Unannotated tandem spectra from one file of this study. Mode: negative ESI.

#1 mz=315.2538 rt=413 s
315.2542 = 100
251.2381 = 14

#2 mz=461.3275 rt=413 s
461.3342 = 100
417.2910 = 8
59.0135 = 12

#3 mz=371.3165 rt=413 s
371.3166 = 100

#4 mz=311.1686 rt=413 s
311.1686 = 40
309.1741 = 33
297.2433 = 8
295.2277 = 5
291.1999 = 9
285.2434 = 11
272.2311 = 5
271.2278 = 34
261.1495 = 8
182.9886 = 5
174.9560 = 7
160.9355 = 5
155.8656 = 5
153.8685 = 9
144.9234 = 12
139.0018 = 5
136.8916 = 19
135.8947 = 7
134.8946 = 62
132.8678 = 5
117.9286 = 12
116.9285 = 100
115.9206 = 66
114.9340 = 5
112.9856 = 60
100.9336 = 10
99.9257 = 16

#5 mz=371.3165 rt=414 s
371.3167 = 100
59.0135 = 24

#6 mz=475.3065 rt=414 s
475.3065 = 100

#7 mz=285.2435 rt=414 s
285.2438 = 100
59.0135 = 58

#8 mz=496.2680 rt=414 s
496.2680 = 100

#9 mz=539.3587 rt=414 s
539.3614 = 27
159.0664 = 70
59.0135 = 100

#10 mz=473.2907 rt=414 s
473.2908 = 100

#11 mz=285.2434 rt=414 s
285.2437 = 77
59.0135 = 100

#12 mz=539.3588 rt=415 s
539.3588 = 100

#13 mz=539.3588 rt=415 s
539.3595 = 100
275.2382 = 15
159.0664 = 50
59.0135 = 42

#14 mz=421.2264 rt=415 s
421.2266 = 100

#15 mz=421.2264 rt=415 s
421.2267 = 100
80.9650 = 77

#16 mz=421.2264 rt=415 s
421.2259 = 100
80.9651 = 81

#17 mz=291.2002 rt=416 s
291.2003 = 100
79.9572 = 17

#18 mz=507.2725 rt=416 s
507.2725 = 100

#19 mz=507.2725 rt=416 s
507.2704 = 100
279.2329 = 89
152.9958 = 10

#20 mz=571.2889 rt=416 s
571.2888 = 100

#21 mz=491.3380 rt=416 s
491.3381 = 100

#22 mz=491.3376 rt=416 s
459.3117 = 15
433.2359 = 16
299.2378 = 13
279.2325 = 6
159.0659 = 12
152.9956 = 100
136.9643 = 14
96.9695 = 5
78.9589 = 53

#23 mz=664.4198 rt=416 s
664.4197 = 100

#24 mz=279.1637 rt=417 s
279.1637 = 100

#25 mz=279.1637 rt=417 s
279.1638 = 100
96.9601 = 17

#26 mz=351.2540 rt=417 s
351.2538 = 100

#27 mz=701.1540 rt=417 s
701.1539 = 100

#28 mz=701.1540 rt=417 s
701.1543 = 100

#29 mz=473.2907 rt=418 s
473.2910 = 100
429.3024 = 8

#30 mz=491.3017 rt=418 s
491.3014 = 100
